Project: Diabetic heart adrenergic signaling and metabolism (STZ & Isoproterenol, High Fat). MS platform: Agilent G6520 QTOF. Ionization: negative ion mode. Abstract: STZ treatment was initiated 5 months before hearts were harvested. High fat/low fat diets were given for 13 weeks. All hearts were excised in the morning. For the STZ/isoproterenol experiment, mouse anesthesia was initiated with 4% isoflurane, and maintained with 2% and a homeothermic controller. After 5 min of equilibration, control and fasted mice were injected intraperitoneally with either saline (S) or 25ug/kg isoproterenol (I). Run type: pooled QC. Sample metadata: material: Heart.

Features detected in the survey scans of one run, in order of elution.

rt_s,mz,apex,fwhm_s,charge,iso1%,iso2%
1213,254.965,3.2e3,7,-,-,-
1213,165.010,1.6e3,9,-,-,-
1213,450.817,1.5e3,34,-,-,-
1213,828.957,1.1e3,9,-,-,-
1214,175.030,3.2e3,7,-,-,-
1214,360.860,1.1e3,28,-,-,-
1214,412.855,1.0e3,18,-,-,-
1215,336.872,3.4e3,42,-,-,-
1215,158.921,1.5e3,29,-,-,-
1215,237.891,1.2e3,36,-,-,-
1215,316.864,9.8e2,13,-,-,-
1216,394.830,2.1e3,33,-,-,-
1216,280.896,1.0e3,31,-,-,-
1217,436.802,2.3e3,32,-,-,-
1217,318.860,1.1e3,25,-,-,-
1217,255.902,8.1e2,5,-,-,-
1218,1017.935,2.3e3,28,-,-,-
1218,330.867,2.3e3,11,-,-,-
1218,434.819,1.9e3,8,-,-,-
1218,136.926,1.1e3,13,-,-,-
1218,298.858,1.1e3,12,-,-,-
1218,531.253,1.1e3,25,-,-,-
1218,505.238,9.3e2,33,-,-,-
1218,196.900,8.5e2,13,-,-,-
1218,452.797,8.3e2,14,-,-,-
1218,456.823,8.1e2,10,-,-,-
1219,454.810,1.3e3,13,-,-,-
1220,414.825,1.1e3,27,-,-,-
1221,316.864,1.4e3,32,-,-,-
1221,376.824,1.3e3,33,-,-,-
1221,828.967,9.6e2,8,-,-,-
1222,358.865,1.3e3,26,-,-,-
1222,474.791,8.9e2,18,-,-,-
1222,938.972,8.1e2,8,-,-,-
1223,352.844,1.8e3,30,-,-,-
1223,291.016,9.9e2,33,-,-,-
1223,456.819,9.1e2,13,-,-,-
1224,298.854,1.0e3,32,-,-,-
1225,340.862,9.6e2,40,-,-,-
1226,356.836,3.0e3,40,-,-,-
1226,330.870,2.2e3,13,-,-,-
1226,315.868,1.2e3,37,-,-,-
1226,496.775,8.1e2,6,-,-,-
1227,78.954,4.5e3,52,-,-,-
1227,232.898,3.7e3,10,-,-,-
1227,175.937,8.8e2,27,-,-,-
1228,278.848,8.4e2,15,-,-,-
1229,138.922,9.0e2,18,-,-,-
1230,156.927,2.8e3,50,-,-,-
1230,452.804,9.7e2,25,-,-,-
1231,276.878,1.6e3,38,-,-,-
1231,476.808,1.1e3,28,-,-,-
1231,514.765,8.2e2,23,-,-,-
1232,118.944,2.6e3,52,-,-,-
1233,374.832,4.2e3,39,1,22,-
1233,434.804,2.6e3,27,-,-,-
1233,297.856,1.1e3,37,-,-,-
1233,298.860,9.4e2,22,-,-,-
1235,194.929,3.5e3,4,-,-,-
1235,196.906,1.1e3,8,-,-,-
1236,330.875,2.1e3,16,-,-,-
1236,178.876,1.4e3,32,-,-,-
1236,274.865,1.3e3,32,-,-,-
1236,347.032,1.2e3,10,-,-,-
1237,256.890,9.2e2,44,-,-,-
1237,318.860,8.2e2,21,-,-,-
1237,959.936,8.1e2,7,-,-,-
1238,392.843,1.6e3,40,-,-,-
1239,338.870,1.7e3,52,-,-,-
1239,214.885,1.4e3,13,-,-,-
1239,276.874,1.3e3,11,-,-,-
1239,220.890,9.7e2,13,-,-,-
1241,292.873,1.1e3,17,-,-,-
1242,352.840,1.7e3,23,-,-,-
1242,158.928,1.1e3,8,-,-,-
1244,295.868,1.2e3,15,-,-,-
1244,134.886,1.1e3,27,-,-,-
1244,178.957,8.3e2,11,-,-,-
1245,450.815,1.4e3,20,-,-,-
1245,259.009,1.2e3,31,-,-,-
1245,260.898,1.1e3,50,-,-,-
1246,313.879,1.8e3,29,-,-,-
1246,398.835,1.3e3,35,-,-,-
1246,158.922,9.7e2,6,-,-,-
1247,330.881,2.2e3,18,-,-,-
1247,505.241,8.2e2,17,-,-,-
1247,358.864,8.2e2,7,-,-,-
1247,256.224,8.1e2,33,-,-,-
1248,390.852,2.7e3,28,-,-,-
1248,354.834,1.6e3,36,-,-,-
1248,152.918,1.1e3,25,-,-,-
1249,372.841,4.0e3,29,-,-,-
1249,235.902,1.8e3,32,-,-,-
1250,432.805,1.6e3,32,-,-,-
1250,468.825,8.2e2,17,-,-,-
1251,291.013,8.3e2,9,-,-,-
1252,280.222,9.8e2,74,-,-,-
1252,396.838,9.1e2,42,-,-,-
1253,262.992,3.4e3,40,1,16,-
1253,373.843,9.8e2,15,-,-,-
1253,959.941,9.1e2,61,-,-,-
1254,384.950,1.3e3,14,-,-,-
1254,337.881,8.5e2,24,-,-,-
1255,434.806,1.0e3,6,-,-,-
1256,603.938,1.2e3,90,-,-,-
1256,259.006,9.8e2,34,-,-,-
1258,260.903,1.1e3,21,-,-,-
1259,122.961,1.3e3,42,-,-,-
1259,350.843,1.1e3,15,-,-,-
1260,156.932,1.4e3,16,-,-,-
1262,210.917,1.6e3,7,-,-,-
1264,196.900,1.2e3,10,-,-,-
1265,260.994,9.7e2,7,-,-,-
1266,338.878,1.0e3,13,-,-,-
1267,234.909,4.0e3,18,-,-,-
1267,116.946,1.2e3,6,-,-,-
1267,489.261,9.7e2,6,-,-,-
1270,396.848,1.2e3,39,-,-,-
1270,256.223,8.4e2,66,-,-,-
1271,233.912,3.7e3,24,-,-,-
1271,214.903,2.1e3,20,-,-,-
1272,112.929,1.1e3,14,-,-,-
1272,280.219,9.9e2,11,-,-,-
1272,447.256,8.4e2,37,-,-,-
1272,434.278,8.2e2,47,-,-,-
1273,461.252,1.3e3,52,-,-,-
1273,257.912,1.2e3,33,-,-,-
1275,449.269,8.1e2,51,-,-,-
1276,476.072,1.8e3,11,1,21,-
1277,292.877,3.6e3,24,1,27,-
1278,210.920,2.1e3,24,-,-,-
1278,310.888,2.1e3,24,-,-,-
1278,366.872,1.2e3,10,-,-,-
1279,336.883,2.6e3,37,-,-,-
1279,268.888,8.5e2,17,-,-,-
1280,136.928,2.7e3,36,-,-,-
1280,364.873,1.8e3,25,-,-,-
1281,580.023,1.2e3,32,-,-,-
1281,156.935,1.1e3,27,-,-,-
1281,138.931,9.8e2,32,-,-,-
1281,280.222,9.2e2,59,-,-,-
1282,487.263,1.2e3,61,-,-,-
1283,509.071,2.5e3,7,1,24,-
1283,358.108,1.8e3,9,-,-,-
1283,344.095,1.5e3,7,-,-,-
1284,261.058,9.7e2,12,-,-,-
1285,350.844,3.7e3,7,1,25,-
1285,399.987,1.9e3,7,-,-,-
1285,247.043,1.7e3,20,-,-,-
1285,419.991,1.4e3,8,-,-,-
1285,177.886,1.1e3,11,-,-,-
1285,421.986,1.1e3,8,-,-,-
1285,428.818,9.4e2,6,-,-,-
1285,725.077,8.7e2,5,-,-,-
1285,259.008,8.6e2,27,-,-,-
1286,159.883,1.6e3,8,-,-,-
1286,192.900,1.5e3,10,-,-,-
1287,229.003,3.0e3,24,-,-,-
1287,732.050,2.7e3,9,-,-,-
1287,440.009,1.5e3,12,-,-,-
1287,748.026,1.2e3,8,-,-,-
1288,178.877,1.0e3,7,-,-,-
1288,1058.108,8.7e2,10,-,-,-
1289,405.984,1.1e3,28,-,-,-
1289,776.996,8.3e2,5,1,48,-
1290,747.295,1.8e3,12,1,45,-
1290,640.918,1.3e3,10,-,-,-
1291,267.059,2.2e3,25,-,-,-
1291,484.963,1.5e3,6,-,-,-
1291,138.971,1.2e3,28,-,-,-
1292,150.971,2.2e3,24,-,-,-
1292,563.941,1.6e3,18,-,-,-
1292,735.017,8.7e2,23,-,-,-
1292,505.972,8.6e2,17,-,-,-
1293,755.010,3.7e3,23,1,33,16
1293,426.981,3.2e3,17,-,-,-
1293,1103.033,1.2e3,18,1,46,-
1294,640.913,1.7e3,19,1,33,-
1294,658.924,1.3e3,18,-,-,-
1294,588.936,1.1e3,11,1,44,-
1294,388.980,1.0e3,23,-,-,-
1295,703.046,1.7e3,22,-,-,-
1295,1081.053,1.7e3,19,-,-,-
1295,588.930,1.1e3,20,1,41,-
1296,450.995,3.3e3,27,1,26,-
1296,734.018,1.9e3,23,-,-,-
1296,432.985,1.4e3,28,-,-,-
1296,564.936,1.3e3,17,-,-,-
1297,1065.078,4.2e3,18,1,45,26
1297,577.036,2.4e3,19,1,22,-
1297,466.973,2.3e3,29,-,-,-
1297,776.994,1.3e3,17,-,-,-
1298,739.022,3.3e3,24,1,37,-
1298,357.073,3.0e3,28,-,-,-
1298,719.028,2.3e3,20,-,-,-
1298,510.960,2.1e3,22,-,-,-
1298,528.970,1.7e3,26,1,27,-
1298,1087.060,1.6e3,18,-,-,-
1298,174.938,1.4e3,22,-,-,-
1298,96.963,1.3e3,33,-,-,-
1298,737.014,1.2e3,19,1,29,-
1298,196.896,1.1e3,6,-,-,-
1298,482.950,1.0e3,15,-,-,-
1299,484.962,1.5e3,8,-,-,-
1299,174.942,1.3e3,13,-,-,-
1299,698.067,1.1e3,20,-,-,-
1300,442.934,1.4e3,32,-,-,-
1300,373.019,1.1e3,26,-,-,-
1301,390.986,2.6e3,29,-,-,-
1301,449.996,1.1e3,28,-,-,-
1301,451.999,8.3e2,14,-,-,-
1302,192.978,1.6e3,25,-,-,-
1303,420.952,1.6e3,29,-,-,-
1303,603.936,1.3e3,101,-,-,-
1304,524.924,1.8e3,12,1,46,34
1305,192.900,2.9e3,12,-,-,-
1305,159.883,2.6e3,13,-,-,-
1305,132.893,9.5e2,9,-,-,-
1306,270.876,1.4e3,12,-,-,-
1306,254.864,8.3e2,15,-,-,-
1307,428.820,1.3e3,13,-,-,-
1307,117.921,1.2e3,10,-,-,-
1312,637.089,1.6e3,7,-,-,-
1314,96.003,1.7e3,7,-,-,-
1314,214.901,9.2e2,9,-,-,-
1315,155.037,4.4e3,8,-,-,-
1315,132.022,3.7e3,8,-,-,-
1315,168.020,2.7e3,8,-,-,-
1315,303.070,2.7e3,9,-,-,-
1315,114.995,1.7e3,7,-,-,-
1315,311.034,1.6e3,9,-,-,-
1315,227.055,1.5e3,8,-,-,-
1315,279.998,1.3e3,7,-,-,-
1315,285.060,1.2e3,10,-,-,-
1316,202.023,1.9e3,9,-,-,-
1316,433.277,1.3e3,19,-,-,-
1316,389.054,1.3e3,6,-,-,-
1316,173.046,1.3e3,7,-,-,-
1316,646.090,1.2e3,7,-,-,-
1316,461.252,1.0e3,41,-,-,-
1317,588.120,3.8e3,6,1,23,-
1317,233.912,1.7e3,10,-,-,-
1318,435.994,4.5e3,7,-,-,-
1318,597.123,3.7e3,5,1,26,-
1318,331.560,1.1e3,7,-,-,-
1318,700.087,8.8e2,8,-,-,-
1319,684.109,2.3e3,9,1,29,-
1320,686.096,1.3e3,12,-,-,-
1320,513.970,1.3e3,7,-,-,-
1321,436.996,8.2e2,8,-,-,-
1322,233.050,8.9e2,12,-,-,-
1323,210.918,1.6e3,23,-,-,-
1323,189.030,1.3e3,9,-,-,-
1323,214.904,1.3e3,11,-,-,-
1323,219.041,1.2e3,9,-,-,-
1324,208.923,3.5e3,22,-,-,-
1324,288.897,2.8e3,11,-,-,-
1324,275.004,1.6e3,7,-,-,-
1324,176.889,1.4e3,8,-,-,-
1324,123.999,8.9e2,23,-,-,-
1325,287.896,1.2e3,16,-,-,-
1326,292.877,3.4e3,18,1,27,-
1326,234.909,3.1e3,23,-,-,-
1326,310.887,1.6e3,16,1,35,-
1326,364.873,1.3e3,11,-,-,-
1327,665.042,4.3e3,10,1,25,14
1327,233.912,3.0e3,19,-,-,-
1327,332.015,1.5e3,7,-,-,-
1327,214.902,1.4e3,9,-,-,-
1328,224.995,3.3e3,6,-,-,-
1328,687.025,8.7e2,9,-,-,-
1328,335.885,8.2e2,11,-,-,-
1329,125.016,2.0e3,7,-,-,-
1329,308.995,2.0e3,9,-,-,-
1330,386.968,2.5e3,10,-,-,-
1330,157.003,1.5e3,7,-,-,-
1330,176.034,9.5e2,21,-,-,-
1333,579.004,2.4e3,9,-,-,-
1333,959.933,8.3e2,14,-,-,-
1334,425.074,2.0e3,22,1,27,-
1334,116.952,1.4e3,45,-,-,-
1334,248.962,9.2e2,6,-,-,-
1335,300.999,2.8e3,21,-,-,-
1335,300.000,9.9e2,14,-,-,-
1337,378.974,3.6e3,23,-,-,-
1337,377.976,9.9e2,25,-,-,-
1338,87.003,2.5e3,18,-,-,-
1338,449.932,1.7e3,23,-,-,-
1338,67.014,1.3e3,20,-,-,-
1338,412.060,8.1e2,21,-,-,-
1339,85.024,2.8e3,20,-,-,-
1339,198.944,2.3e3,56,-,-,-
1339,228.995,1.8e3,11,-,-,-
1339,212.988,1.8e3,14,-,-,-
1339,661.047,8.3e2,13,-,-,-
1340,116.018,3.9e3,19,-,-,-
1340,147.021,3.3e3,17,-,-,-
1340,154.986,2.0e3,14,-,-,-
1340,410.063,1.3e3,17,-,-,-
1341,410.067,9.5e2,22,-,-,-
1343,411.059,4.5e3,19,-,-,-
1344,620.994,1.0e3,7,-,-,-
1345,619.995,3.8e3,10,1,22,-
1345,764.021,1.5e3,9,1,38,-
1345,433.277,1.3e3,67,1,31,-
1345,194.916,9.0e2,5,-,-,-
1348,172.993,3.4e3,4,-,-,-
1349,528.903,1.1e3,26,-,-,-
1350,346.037,8.6e2,27,-,-,-
1351,184.975,1.6e3,12,-,-,-
1352,262.991,9.9e2,8,-,-,-
1355,228.999,1.7e3,55,-,-,-
1355,116.948,1.2e3,12,-,-,-
1357,172.992,3.1e3,6,-,-,-
1358,287.897,1.0e3,11,-,-,-
1359,196.965,4.0e3,8,-,-,-
1359,260.904,1.0e3,10,-,-,-
1360,152.977,1.7e3,7,-,-,-
1360,330.902,9.2e2,11,-,-,-
1361,335.883,8.7e2,9,-,-,-
1364,194.900,3.0e3,64,-,-,-
1364,168.981,1.8e3,9,-,-,-
1364,210.977,8.7e2,7,-,-,-
1365,210.919,2.2e3,133,-,-,-
1365,262.991,1.3e3,10,-,-,-
1366,364.873,1.9e3,88,-,-,-
1367,273.869,8.5e2,24,-,-,-
1368,259.908,1.5e3,47,-,-,-
1368,338.880,1.1e3,28,-,-,-
1370,272.870,2.7e3,239,-,-,-
1371,274.868,1.5e3,66,-,-,-
1372,311.890,1.2e3,7,-,-,-
1375,274.866,1.1e3,6,-,-,-
1377,196.894,1.6e3,71,-,-,-
1377,293.876,9.3e2,39,-,-,-
1381,287.899,1.5e3,29,-,-,-
1382,440.853,9.2e2,54,1,27,-
1383,289.895,9.8e2,9,-,-,-
1389,156.936,1.7e3,101,-,-,-
1389,402.898,1.4e3,12,-,-,-
1389,150.961,1.1e3,8,-,-,-
1390,246.945,1.5e3,5,-,-,-
1391,168.972,3.4e3,8,-,-,-
1391,402.894,1.2e3,10,-,-,-
1392,324.921,2.4e3,10,-,-,-
1392,78.953,1.9e3,8,-,-,-
1392,228.936,9.3e2,7,-,-,-
1394,155.938,1.5e3,146,-,-,-
1394,294.876,9.7e2,32,-,-,-
1397,310.887,2.3e3,144,-,-,-
1398,314.889,1.0e3,41,-,-,-
1398,713.144,9.4e2,8,-,-,-
1399,330.901,8.6e2,17,-,-,-
1406,370.852,1.0e3,80,-,-,-
1407,535.065,1.4e3,41,-,-,-
1407,116.954,1.4e3,17,-,-,-
1407,938.964,8.4e2,183,-,-,-
1408,418.092,1.7e3,12,-,-,-
1409,352.843,1.2e3,42,-,-,-
1411,116.950,1.4e3,46,-,-,-
1413,366.872,1.1e3,78,-,-,-
1414,440.856,9.6e2,24,-,-,-
1415,311.893,9.5e2,30,-,-,-
1416,338.879,1.0e3,40,-,-,-
1418,116.948,1.2e3,7,-,-,-
1422,196.895,1.4e3,14,-,-,-
1422,380.888,8.4e2,89,-,-,-
1422,330.904,8.3e2,8,-,-,-
1423,338.881,1.2e3,23,-,-,-
1423,293.877,1.0e3,51,-,-,-
1429,257.912,1.9e3,238,-,-,-
1430,116.952,1.5e3,24,-,-,-
1433,311.897,9.0e2,7,-,-,-
1434,398.993,1.0e3,9,-,-,-
1435,174.945,1.9e3,159,-,-,-
1436,259.908,1.5e3,62,-,-,-
1437,474.823,1.7e3,32,-,-,-
1438,194.896,2.8e3,37,-,-,-
1438,398.842,8.7e2,22,-,-,-
1439,350.844,1.0e3,67,-,-,-
1439,395.850,9.8e2,21,-,-,-
1440,262.992,3.5e3,25,-,-,-
1440,503.979,3.0e3,11,1,19,-
1440,229.000,1.6e3,20,-,-,-
1440,138.931,1.2e3,140,-,-,-
1440,534.787,1.2e3,16,-,-,-
1440,368.987,1.0e3,11,-,-,-
1441,407.990,1.1e3,12,-,-,-
1441,581.951,1.0e3,10,1,31,-
1441,525.961,9.3e2,13,-,-,-
1442,194.900,3.2e3,24,-,-,-
1442,396.848,3.1e3,223,1,37,-
1442,463.957,2.7e3,12,-,-,-
1442,346.040,1.7e3,16,-,-,-
1442,485.954,1.2e3,10,-,-,-
1442,407.995,1.2e3,11,-,-,-
1442,469.961,1.1e3,10,-,-,-
1442,158.916,1.0e3,10,-,-,-
1443,412.808,1.2e3,18,-,-,-
1443,352.843,1.1e3,31,-,-,-
